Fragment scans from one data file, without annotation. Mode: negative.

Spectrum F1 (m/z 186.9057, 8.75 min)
61.9884:37
95.0139:100
140.9129:23
186.9057:63

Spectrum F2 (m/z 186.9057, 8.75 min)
61.9884:57
95.0139:76
140.9130:35
186.9057:100

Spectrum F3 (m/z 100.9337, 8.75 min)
99.9257:70
100.9258:16
100.9335:100

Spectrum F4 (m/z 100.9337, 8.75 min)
99.9258:100

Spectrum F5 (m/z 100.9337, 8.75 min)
99.9259:100
100.9260:31
100.9461:30

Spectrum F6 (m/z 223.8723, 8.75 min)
61.9884:100
161.8844:86
202.0788:13
223.8720:7

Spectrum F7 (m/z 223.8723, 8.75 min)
61.9884:100
161.8845:86
202.0788:10
223.8723:8

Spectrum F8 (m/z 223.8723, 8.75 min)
61.9885:100
161.8846:85
202.0788:11

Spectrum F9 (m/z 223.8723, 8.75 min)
61.9884:100
161.8844:82

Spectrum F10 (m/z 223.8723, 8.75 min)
61.9885:100
161.8846:81

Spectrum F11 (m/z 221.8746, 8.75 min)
61.9884:100
159.8868:85
202.0788:15
221.8746:7

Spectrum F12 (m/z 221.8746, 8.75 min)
61.9885:100
159.8869:90
202.0788:11
221.8747:8

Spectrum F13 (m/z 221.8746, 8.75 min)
61.9885:100
159.8869:91
202.0788:15
221.8749:9

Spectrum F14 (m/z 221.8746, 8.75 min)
61.9884:100
159.8868:93

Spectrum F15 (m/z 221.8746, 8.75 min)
61.9884:100
159.8869:93

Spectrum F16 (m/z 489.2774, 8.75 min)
61.9884:9
283.1107:100

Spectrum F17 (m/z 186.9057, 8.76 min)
61.9884:100
94.9200:11
95.0139:16
140.9129:35
186.9057:39

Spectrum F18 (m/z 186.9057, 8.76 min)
61.9884:100
94.9200:11
95.0139:13
140.9129:37
186.9057:42

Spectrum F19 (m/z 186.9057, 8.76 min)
61.9884:100
94.9200:11
95.0139:32
140.9130:32
186.9058:41

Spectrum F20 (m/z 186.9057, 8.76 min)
61.9884:100
95.0138:48
140.9129:37
186.9057:43

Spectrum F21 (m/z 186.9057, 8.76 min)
61.9884:89
95.0139:100
140.9129:34
186.9058:31

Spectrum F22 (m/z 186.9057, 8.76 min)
61.9884:32
95.0139:100

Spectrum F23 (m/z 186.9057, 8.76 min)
61.9884:58
95.0139:100

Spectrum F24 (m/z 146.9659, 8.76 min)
61.9884:100

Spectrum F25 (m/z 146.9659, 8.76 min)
61.9885:100

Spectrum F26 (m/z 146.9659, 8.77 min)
145.9630:39
146.9660:100

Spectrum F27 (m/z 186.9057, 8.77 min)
186.9057:100

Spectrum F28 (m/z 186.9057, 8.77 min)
61.9883:36
95.0138:100
186.9055:74

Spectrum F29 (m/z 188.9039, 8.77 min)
186.9057:100
188.9040:44

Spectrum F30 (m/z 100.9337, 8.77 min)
99.9258:100
100.9259:85
100.9338:85
100.9462:74

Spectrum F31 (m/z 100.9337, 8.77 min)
99.9257:13
100.9258:13
100.9335:100

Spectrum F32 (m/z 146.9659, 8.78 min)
61.9884:100
146.9659:20

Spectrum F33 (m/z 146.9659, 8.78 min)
61.9885:100
146.9660:18

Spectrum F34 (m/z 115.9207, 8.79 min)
99.9257:3
115.9209:100

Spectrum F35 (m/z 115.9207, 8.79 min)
99.9257:4
115.9209:100

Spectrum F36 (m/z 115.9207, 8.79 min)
99.9256:4
115.9208:100

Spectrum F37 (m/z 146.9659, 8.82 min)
61.9884:100
146.9659:19

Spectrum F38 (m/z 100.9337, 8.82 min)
99.9258:100
100.9259:94
100.9337:83
100.9462:70

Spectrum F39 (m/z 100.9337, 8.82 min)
99.9257:100
100.9258:72
100.9337:79
100.9461:60

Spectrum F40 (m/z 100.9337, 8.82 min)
99.9258:14
100.9046:9
100.9336:100

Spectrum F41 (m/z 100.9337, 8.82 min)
99.9258:12
100.9336:100

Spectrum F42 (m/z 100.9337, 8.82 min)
99.9257:100
100.9259:93
100.9462:70

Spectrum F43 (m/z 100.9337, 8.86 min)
99.9258:100
100.9046:57
100.9259:94
100.9338:64
100.9462:65

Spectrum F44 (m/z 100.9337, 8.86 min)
99.9258:100
100.9047:68
100.9260:97
100.9338:68
100.9463:66

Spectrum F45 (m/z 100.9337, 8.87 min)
99.9259:12
100.9337:100

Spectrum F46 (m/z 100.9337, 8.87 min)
57.9935:6
100.9336:100

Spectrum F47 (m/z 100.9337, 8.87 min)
80.0016:19
89.0244:40
93.0207:7
100.9337:100

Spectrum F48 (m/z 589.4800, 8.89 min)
589.4801:100

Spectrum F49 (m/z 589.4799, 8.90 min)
202.0788:100
589.4809:99

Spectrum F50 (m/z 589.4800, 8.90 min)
202.0788:100
589.4808:71

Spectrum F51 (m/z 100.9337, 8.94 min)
80.0016:18
89.0244:46
93.0207:7
100.9337:100
